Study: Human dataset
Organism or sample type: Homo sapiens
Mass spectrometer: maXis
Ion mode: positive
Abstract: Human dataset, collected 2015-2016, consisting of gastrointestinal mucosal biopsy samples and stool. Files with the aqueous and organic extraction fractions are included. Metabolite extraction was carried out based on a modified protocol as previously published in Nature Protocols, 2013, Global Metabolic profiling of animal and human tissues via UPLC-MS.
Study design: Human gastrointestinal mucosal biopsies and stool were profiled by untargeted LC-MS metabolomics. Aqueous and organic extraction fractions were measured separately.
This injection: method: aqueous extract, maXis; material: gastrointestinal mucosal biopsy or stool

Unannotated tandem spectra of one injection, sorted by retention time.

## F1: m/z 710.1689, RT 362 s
++++ >70%: 133.085 | +++ 30-70%: 144.076 / 166.089 / 177.111 | ++ 10-30%: 102.067 / 124.077 / 131.069 / 146.092 / 155.099 / 188.103

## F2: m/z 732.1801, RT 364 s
++++ >70%: 133.085 | +++ 30-70%: 102.067 / 124.079 / 144.075 / 177.111 | ++ 10-30%: 146.092 / 166.089 / 188.104 / 210.115 / 730.656

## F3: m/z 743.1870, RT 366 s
++++ >70%: 133.085 | +++ 30-70%: 102.066 / 124.079 / 144.076 / 168.104 / 177.113 | ++ 10-30%: 129.101 / 146.093 / 155.099 / 188.101

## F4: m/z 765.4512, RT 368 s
++++ >70%: 133.086 | +++ 30-70%: 102.067 / 124.081 / 177.112 / 188.104 | ++ 10-30%: 144.075 / 146.093 / 166.087 / 210.116 / 221.138

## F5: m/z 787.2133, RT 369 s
++++ >70%: 133.085 | +++ 30-70%: 177.110 | ++ 10-30%: 102.067 / 124.080 / 144.077 / 155.099 / 166.086 / 168.104 / 188.099 / 232.129

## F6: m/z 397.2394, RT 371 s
++++ >70%: 115.961 / 133.969 | +++ 30-70%: 113.963 / 188.921 / 189.075 / 224.901 / 269.937 / 319.195 / 338.992 / 353.956

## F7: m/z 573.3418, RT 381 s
++++ >70%: 133.085 | +++ 30-70%: 102.067 / 124.080 / 144.076 / 177.112 | ++ 10-30%: 146.093 / 166.089 / 188.103 / 196.087 / 233.070

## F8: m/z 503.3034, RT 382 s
++++ >70%: 133.086 | +++ 30-70%: 124.080 / 131.059 / 144.076 / 146.090 / 152.059 / 166.087 / 177.109 / 218.101 / 277.092

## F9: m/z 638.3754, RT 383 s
++++ >70%: 124.080 / 133.085 / 177.112 | +++ 30-70%: 102.067 / 144.077 / 146.094 / 155.097 / 166.089 / 188.102 | ++ 10-30%: 221.137

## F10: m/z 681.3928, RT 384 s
++++ >70%: 133.086 / 177.111 | +++ 30-70%: 102.067 / 144.075 / 166.088 / 188.106 | ++ 10-30%: 124.079 / 146.094 / 221.138 / 622.029

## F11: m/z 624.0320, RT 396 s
++++ >70%: 622.029 | ++ 10-30%: 540.006 | + <10%: 393.971 / 455.985 / 475.993 / 477.990 / 541.006 / 558.015 / 624.031

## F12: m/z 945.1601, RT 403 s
++++ >70%: 120.081 / 129.102 | +++ 30-70%: 259.102 / 716.434 / 823.507 | ++ 10-30%: 102.053 / 277.117 / 824.009 / 840.395 / 940.057

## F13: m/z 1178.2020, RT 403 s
++++ >70%: 120.080 / 129.101 / 1047.099 | +++ 30-70%: 231.095 / 772.973 / 773.492 / 824.501 / 890.029 / 1047.604 / 1048.094

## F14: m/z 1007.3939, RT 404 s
++++ >70%: 120.080 | +++ 30-70%: 129.102 / 216.096 / 259.106 / 630.912 / 716.441 / 716.941 / 823.509 / 824.005 / 889.524

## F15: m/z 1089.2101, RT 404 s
++++ >70%: 120.079 / 129.101 / 1047.604 | +++ 30-70%: 216.099 / 259.097 / 630.926 / 823.501 / 889.037 / 889.514 / 1048.081

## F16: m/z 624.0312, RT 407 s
++++ >70%: 622.029 | ++ 10-30%: 540.005 | + <10%: 393.970 / 413.974 / 455.986 / 475.991 / 477.987 / 541.008 / 558.015 / 624.028

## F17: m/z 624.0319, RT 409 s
++++ >70%: 622.029 | ++ 10-30%: 540.005 | + <10%: 331.954 / 393.970 / 413.976 / 415.972 / 455.986 / 475.995 / 477.989 / 558.014

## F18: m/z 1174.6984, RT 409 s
++++ >70%: 129.100 | +++ 30-70%: 120.078 / 716.938 / 823.505 / 889.531 / 996.582 / 1047.109 / 1047.608 / 1104.141 / 1104.641

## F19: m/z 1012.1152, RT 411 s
++++ >70%: 120.080 | +++ 30-70%: 129.101 / 226.119 / 259.109 / 773.474 / 823.501 / 890.032 | ++ 10-30%: 216.097 / 699.062 / 717.435

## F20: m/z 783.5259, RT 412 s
++++ >70%: 120.079 / 129.101 | +++ 30-70%: 102.055 | ++ 10-30%: 136.077 / 187.145 / 199.069 / 205.098 / 215.138 / 277.118 / 716.940

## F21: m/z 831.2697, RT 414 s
++++ >70%: 120.079 / 129.102 | +++ 30-70%: 136.074 / 216.097 / 242.150 / 259.105 / 716.438 / 716.944 / 823.499 | ++ 10-30%: 249.124

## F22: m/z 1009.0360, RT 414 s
++++ >70%: 120.081 | +++ 30-70%: 129.101 / 136.072 / 215.138 / 259.106 / 716.443 / 823.507 / 824.004 / 840.390 / 889.544

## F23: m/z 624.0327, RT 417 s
++++ >70%: 622.029 | ++ 10-30%: 540.005 | + <10%: 393.971 / 415.973 / 455.989 / 475.993 / 477.989 / 541.005 / 558.016 / 624.034

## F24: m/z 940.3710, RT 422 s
++++ >70%: 120.081 | +++ 30-70%: 129.102 / 187.069 / 216.095 / 259.100 / 698.388 / 823.516 | ++ 10-30%: 197.129 / 237.129 / 716.444

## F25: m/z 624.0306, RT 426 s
++++ >70%: 622.029 | ++ 10-30%: 540.004 | + <10%: 393.968 / 415.971 / 455.984 / 475.995 / 477.988 / 541.007 / 558.015 / 624.033

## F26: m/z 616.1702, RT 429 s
++++ >70%: 616.174 | +++ 30-70%: 557.161 | ++ 10-30%: 558.165 | + <10%: 161.065 / 355.824 / 438.242 / 498.149 / 544.141 / 559.169 / 614.174

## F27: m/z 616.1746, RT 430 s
++++ >70%: 616.174 | +++ 30-70%: 557.162 | ++ 10-30%: 558.167 | + <10%: 498.149 / 499.141 / 555.158 / 556.162 / 559.153 / 598.154 / 614.175

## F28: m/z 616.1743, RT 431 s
++++ >70%: 616.175 | +++ 30-70%: 557.161 | ++ 10-30%: 558.166 | + <10%: 498.149 / 499.149 / 544.143 / 555.165 / 556.168 / 559.168 / 614.181

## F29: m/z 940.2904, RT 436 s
++++ >70%: 120.078 | +++ 30-70%: 129.065 / 129.104 / 159.092 / 186.122 / 187.078 / 216.097 / 508.191 / 716.448 / 772.979

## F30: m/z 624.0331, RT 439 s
++++ >70%: 622.029 | ++ 10-30%: 540.006 | + <10%: 393.970 / 455.987 / 475.992 / 477.989 / 558.016 / 624.031

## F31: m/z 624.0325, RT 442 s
++++ >70%: 622.028 | ++ 10-30%: 540.005 | + <10%: 351.958 / 393.971 / 415.970 / 455.986 / 475.992 / 477.989 / 558.016 / 624.030

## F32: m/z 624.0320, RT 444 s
++++ >70%: 622.028 | ++ 10-30%: 540.005 | + <10%: 331.954 / 393.971 / 413.974 / 455.987 / 475.994 / 477.990 / 558.016 / 624.030

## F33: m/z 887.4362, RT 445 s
++++ >70%: 129.098 / 159.091 | +++ 30-70%: 110.071 / 120.078 / 213.094 / 227.102 / 240.129 / 371.192 / 525.339 | ++ 10-30%: 524.339

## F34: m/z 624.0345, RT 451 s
++++ >70%: 622.028 | ++ 10-30%: 540.005 | + <10%: 393.970 / 455.986 / 475.992 / 477.987 / 558.015 / 624.033

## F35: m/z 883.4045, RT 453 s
++++ >70%: 129.100 | +++ 30-70%: 110.069 / 119.049 / 120.080 / 136.076 / 159.090 / 227.101 / 231.095 / 773.475 | ++ 10-30%: 729.363

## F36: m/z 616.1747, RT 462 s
++++ >70%: 616.175 | +++ 30-70%: 557.162 | ++ 10-30%: 558.162 | + <10%: 262.085 / 463.471 / 474.323 / 479.003 / 498.139 / 519.587 / 614.180

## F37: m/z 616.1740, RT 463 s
++++ >70%: 557.164 / 616.177 | ++ 10-30%: 558.167 | + <10%: 498.123 / 498.167 / 528.139 / 542.142 / 555.168 / 559.167 / 614.174

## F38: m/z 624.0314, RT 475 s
++++ >70%: 622.029 | ++ 10-30%: 540.005 | + <10%: 331.952 / 393.969 / 413.978 / 475.991 / 477.987 / 541.008 / 558.015 / 624.032

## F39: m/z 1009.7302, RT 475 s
++++ >70%: 120.081 / 129.102 / 315.128 | +++ 30-70%: 136.075 / 216.093 / 221.127 / 242.154 / 326.170 / 525.258 / 794.402

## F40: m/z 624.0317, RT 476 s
++++ >70%: 622.029 | ++ 10-30%: 540.005 | + <10%: 393.970 / 415.971 / 455.986 / 475.992 / 477.989 / 541.009 / 558.014 / 624.033

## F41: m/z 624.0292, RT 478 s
++++ >70%: 622.029 | ++ 10-30%: 540.004 | + <10%: 393.967 / 415.972 / 455.988 / 475.991 / 477.988 / 558.017 / 624.031

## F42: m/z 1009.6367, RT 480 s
++++ >70%: 120.079 | +++ 30-70%: 129.100 / 136.074 / 242.186 / 315.129 / 317.208 / 326.171 / 794.395 | ++ 10-30%: 631.333 / 907.492

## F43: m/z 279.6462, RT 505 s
++++ >70%: 184.073 | +++ 30-70%: 104.106 / 112.990 / 118.920 / 136.930 / 154.940 / 162.948 | ++ 10-30%: 124.998 / 180.956 / 198.972

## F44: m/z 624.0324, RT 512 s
++++ >70%: 622.029 | ++ 10-30%: 540.005 | + <10%: 331.953 / 393.969 / 413.974 / 455.987 / 475.992 / 477.989 / 558.014 / 624.034

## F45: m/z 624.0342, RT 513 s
++++ >70%: 622.028 | ++ 10-30%: 540.006 | + <10%: 393.970 / 413.976 / 415.971 / 455.985 / 475.993 / 477.989 / 558.016 / 624.030

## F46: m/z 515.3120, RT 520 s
++++ >70%: 459.246 | ++ 10-30%: 104.106 / 146.981 / 313.272 / 460.250 | + <10%: 180.959 / 184.074 / 478.328 / 479.327 / 515.313

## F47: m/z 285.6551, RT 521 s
++++ >70%: 184.074 | +++ 30-70%: 104.107 / 112.989 / 118.920 / 162.946 / 180.957 / 192.957 | ++ 10-30%: 125.004 / 154.941 / 198.964

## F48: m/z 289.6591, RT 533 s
++++ >70%: 184.073 | +++ 30-70%: 104.105 / 112.989 / 124.998 / 162.946 / 185.078 / 199.944 / 237.993 / 256.001 / 268.998

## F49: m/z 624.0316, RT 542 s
++++ >70%: 622.029 | ++ 10-30%: 540.005 | + <10%: 393.969 / 413.975 / 415.971 / 455.987 / 475.995 / 477.989 / 558.017 / 624.033

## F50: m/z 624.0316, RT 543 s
++++ >70%: 622.029 | ++ 10-30%: 540.005 | + <10%: 393.970 / 413.975 / 415.972 / 455.986 / 475.992 / 477.988 / 558.016 / 624.030

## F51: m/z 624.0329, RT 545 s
++++ >70%: 622.029 | ++ 10-30%: 540.006 | + <10%: 393.970 / 455.988 / 475.991 / 477.987 / 558.016 / 624.034

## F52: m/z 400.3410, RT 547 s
++++ >70%: 400.343 | ++ 10-30%: 115.960 / 117.959 / 131.976 / 144.100 / 247.934 / 257.256 / 269.938 / 283.262 / 313.936

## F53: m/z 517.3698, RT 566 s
++++ >70%: 517.370 | + <10%: 136.958 / 253.956 / 311.725 / 332.932 / 339.237 / 360.068 / 376.308 / 444.471 / 468.214

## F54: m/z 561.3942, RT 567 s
++++ >70%: 561.396 | ++ 10-30%: 108.031 / 136.930 / 167.182 / 184.071 / 188.919 / 231.967 / 241.973 / 372.957 / 378.752

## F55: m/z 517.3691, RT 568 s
++++ >70%: 517.366 | + <10%: 124.096 / 179.975 / 184.067 / 185.084 / 313.266 / 356.023 / 418.866 / 423.154 / 446.916

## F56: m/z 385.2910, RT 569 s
++++ >70%: 385.290 | + <10%: 104.997 / 136.926 / 240.896 / 293.179 / 293.932 / 303.065 / 312.858 / 314.211 / 368.886

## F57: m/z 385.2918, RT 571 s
++++ >70%: 385.292 | + <10%: 175.030 / 186.930 / 202.003 / 203.999 / 208.874 / 254.918 / 262.922 / 281.998 / 289.940

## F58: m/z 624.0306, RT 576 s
++++ >70%: 622.029 | ++ 10-30%: 540.005 | + <10%: 393.970 / 415.975 / 455.985 / 475.995 / 477.990 / 541.012 / 558.015 / 624.033

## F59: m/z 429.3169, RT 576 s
++++ >70%: 429.317 | ++ 10-30%: 427.380 | + <10%: 112.999 / 198.971 / 229.123 / 248.869 / 281.794 / 305.109 / 347.042 / 368.030

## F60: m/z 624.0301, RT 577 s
++++ >70%: 622.029 | ++ 10-30%: 540.007 | + <10%: 455.987 / 475.992 / 477.989 / 558.015 / 624.034
